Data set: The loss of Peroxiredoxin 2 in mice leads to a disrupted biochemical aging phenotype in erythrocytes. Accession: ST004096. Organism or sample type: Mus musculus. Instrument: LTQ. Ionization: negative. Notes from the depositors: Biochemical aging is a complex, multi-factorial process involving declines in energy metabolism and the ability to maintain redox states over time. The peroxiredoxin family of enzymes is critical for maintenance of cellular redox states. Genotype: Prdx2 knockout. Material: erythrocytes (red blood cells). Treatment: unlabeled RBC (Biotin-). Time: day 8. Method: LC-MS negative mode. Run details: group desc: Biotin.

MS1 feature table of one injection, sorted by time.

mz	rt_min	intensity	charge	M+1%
867.4	5.83	4.9e3	-	-
852.4	5.83	4.5e3	-	-
520.6	5.83	4.4e3	-	-
747.0	5.83	4.2e3	-	-
793.7	5.83	4.0e3	-	-
327.0	5.84	1.2e4	-	-
872.4	5.84	7.3e3	-	-
592.7	5.84	6.9e3	-	-
268.5	5.84	6.7e3	-	-
275.2	5.84	3.7e3	-	-
880.8	5.84	3.1e3	-	-
554.2	5.84	9.6e3	-	-
749.4	5.84	8.9e3	-	-
708.7	5.84	7.9e3	-	-
663.7	5.84	5.8e3	-	-
287.4	5.84	5.6e3	-	-
416.5	5.84	5.4e3	-	-
598.2	5.84	5.0e3	-	-
194.4	5.84	4.6e3	-	-
266.3	5.84	3.3e3	-	-
356.8	5.85	7.1e3	-	-
386.4	5.85	5.8e3	-	-
578.7	5.85	5.3e3	-	-
457.0	5.85	5.1e3	-	-
337.3	5.85	3.8e3	-	-
162.2	5.86	1.5e4	-	-
265.3	5.86	8.6e3	-	-
608.8	5.86	7.5e3	-	-
193.2	5.86	7.5e3	-	-
841.4	5.86	7.2e3	-	-
565.6	5.86	5.9e3	-	-
664.5	5.86	5.7e3	-	-
384.9	5.86	4.2e3	-	-
866.4	5.86	3.9e3	-	-
515.1	5.86	2.8e3	-	-
597.5	5.86	8.0e3	-	-
709.4	5.86	6.4e3	-	-
307.3	5.86	6.3e3	-	-
478.6	5.86	5.5e3	-	-
489.5	5.86	4.0e3	-	-
745.4	5.86	3.8e3	-	-
774.7	5.87	1.2e4	-	-
830.5	5.87	1.0e4	-	-
249.2	5.87	8.4e3	-	-
421.4	5.87	7.3e3	-	-
402.0	5.87	7.2e3	-	-
814.4	5.87	6.0e3	-	-
497.0	5.87	5.1e3	-	-
807.9	5.87	4.9e3	-	-
534.7	5.87	4.6e3	-	-
391.0	5.87	3.8e3	-	-
507.6	5.87	3.5e3	-	-
739.4	5.87	3.1e3	-	-
420.3	5.88	1.0e4	-	-
460.5	5.88	1.0e4	-	-
411.5	5.88	9.8e3	-	-
393.6	5.88	7.8e3	-	-
228.2	5.88	7.5e3	-	-
864.4	5.88	7.2e3	-	-
328.3	5.88	7.0e3	-	-
804.6	5.88	6.1e3	-	-
640.4	5.88	6.1e3	-	-
613.4	5.88	6.0e3	-	-
355.2	5.88	5.4e3	-	-
379.4	5.88	5.0e3	-	-
821.8	5.88	4.5e3	-	-
304.4	5.88	4.5e3	-	-
238.3	5.88	3.7e3	-	-
932.8	5.88	2.9e3	-	-
401.0	5.88	1.3e4	-	-
464.3	5.88	9.3e3	-	-
637.7	5.88	9.2e3	-	-
177.2	5.88	8.9e3	-	-
806.3	5.88	8.5e3	-	-
504.8	5.88	6.5e3	-	-
619.9	5.88	6.2e3	-	-
795.4	5.88	5.4e3	-	-
677.0	5.88	4.6e3	1	67
522.8	5.88	3.3e3	-	-
459.4	5.89	1.5e4	-	-
748.5	5.89	9.4e3	-	-
371.0	5.89	6.3e3	-	-
449.5	5.89	4.4e3	-	-
677.6	5.89	4.2e3	-	-
273.3	5.89	3.1e3	-	-
684.7	5.89	2.8e3	-	-
386.8	5.90	1.0e4	-	-
775.7	5.90	7.6e3	-	-
805.7	5.90	6.6e3	-	-
676.5	5.90	5.8e3	-	-
692.1	5.90	5.7e3	-	-
568.8	5.90	5.0e3	-	-
692.9	5.90	4.5e3	-	-
467.5	5.90	3.9e3	-	-
455.4	5.90	3.8e3	-	-
524.8	5.90	1.2e4	-	-
474.6	5.90	9.3e3	-	-
314.6	5.90	9.0e3	-	-
371.5	5.90	6.5e3	-	-
652.8	5.90	6.3e3	-	-
913.6	5.90	4.7e3	-	-
542.8	5.90	4.5e3	-	-
356.2	5.90	3.6e3	-	-
509.5	5.90	2.3e3	-	-
343.3	5.91	8.9e3	-	-
826.4	5.91	7.7e3	-	-
903.9	5.91	7.6e3	-	-
239.0	5.91	7.4e3	-	-
336.4	5.91	6.7e3	-	-
722.6	5.91	6.2e3	-	-
817.5	5.91	6.0e3	-	-
466.5	5.91	5.7e3	-	-
377.2	5.91	4.7e3	-	-
479.1	5.91	4.5e3	-	-
454.4	5.91	4.2e3	-	-
835.5	5.91	1.3e4	-	-
354.4	5.91	1.0e4	-	-
412.2	5.91	9.4e3	-	-
463.3	5.91	9.4e3	-	-
828.5	5.91	8.3e3	1	84
391.4	5.91	6.7e3	-	-
394.0	5.91	5.4e3	-	-
709.7	5.91	5.2e3	-	-
918.8	5.91	4.4e3	-	-
292.4	5.91	4.3e3	-	-
496.5	5.91	3.9e3	-	-
788.4	5.91	3.8e3	-	-
724.7	5.91	3.6e3	-	-
674.6	5.91	3.5e3	-	-
260.1	5.91	3.0e3	-	-
738.6	5.91	2.2e3	-	-
396.3	5.92	1.4e4	-	-
169.2	5.92	1.3e4	-	-
147.1	5.92	1.2e4	-	-
357.1	5.92	9.1e3	-	-
174.2	5.92	8.5e3	-	-
690.9	5.92	7.9e3	-	-
342.5	5.92	7.2e3	-	-
385.2	5.92	6.8e3	-	-
226.2	5.92	6.2e3	-	-
667.8	5.92	5.6e3	-	-
666.8	5.92	5.3e3	-	-
422.4	5.92	4.7e3	-	-
438.4	5.92	4.7e3	-	-
140.3	5.92	4.5e3	-	-
194.1	5.92	3.8e3	-	-
407.5	5.93	1.5e4	-	-
338.6	5.93	1.2e4	-	-
397.5	5.93	1.1e4	-	-
731.5	5.93	9.8e3	-	-
507.6	5.93	8.8e3	-	-
401.5	5.93	8.1e3	-	-
558.3	5.93	7.0e3	-	-
691.4	5.93	6.1e3	-	-
493.4	5.93	5.4e3	-	-
641.0	5.93	5.2e3	1	55
508.7	5.93	5.0e3	-	-
386.2	5.93	4.8e3	-	-
626.9	5.93	4.4e3	-	-
543.8	5.93	4.4e3	-	-
620.5	5.93	3.9e3	-	-
337.5	5.94	1.3e4	-	-
373.7	5.94	1.0e4	-	-
616.7	5.94	9.9e3	-	-
418.6	5.94	9.4e3	-	-
429.2	5.94	8.8e3	-	-
443.5	5.94	7.1e3	-	-
341.4	5.94	6.8e3	-	-
708.1	5.94	6.0e3	-	-
787.5	5.94	5.6e3	-	-
384.8	5.94	5.5e3	-	-
194.5	5.94	4.6e3	-	-
737.6	5.94	4.2e3	-	-
395.5	5.94	1.4e4	-	-
719.6	5.94	1.0e4	-	-
250.3	5.94	9.9e3	-	-
880.1	5.94	8.2e3	-	-
505.8	5.94	7.6e3	-	-
366.4	5.94	7.4e3	-	-
676.3	5.94	4.7e3	-	-
745.4	5.94	4.1e3	-	-
742.6	5.94	3.0e3	-	-
110.2	5.94	2.9e3	-	-
204.3	5.95	8.0e3	-	-
519.6	5.95	6.9e3	-	-
612.1	5.95	4.9e3	-	-
803.4	5.95	4.8e3	-	-
695.2	5.95	4.6e3	-	-
627.8	5.95	4.3e3	-	-
693.7	5.95	3.5e3	-	-
127.2	5.96	1.0e4	-	-
392.3	5.96	9.9e3	-	-
709.2	5.96	8.6e3	-	-
111.1	5.96	8.3e3	-	-
397.2	5.96	6.8e3	-	-
375.3	5.96	6.7e3	-	-
901.6	5.96	6.5e3	-	-
323.4	5.96	6.1e3	-	-
804.1	5.96	5.9e3	-	-
458.6	5.96	4.5e3	-	-
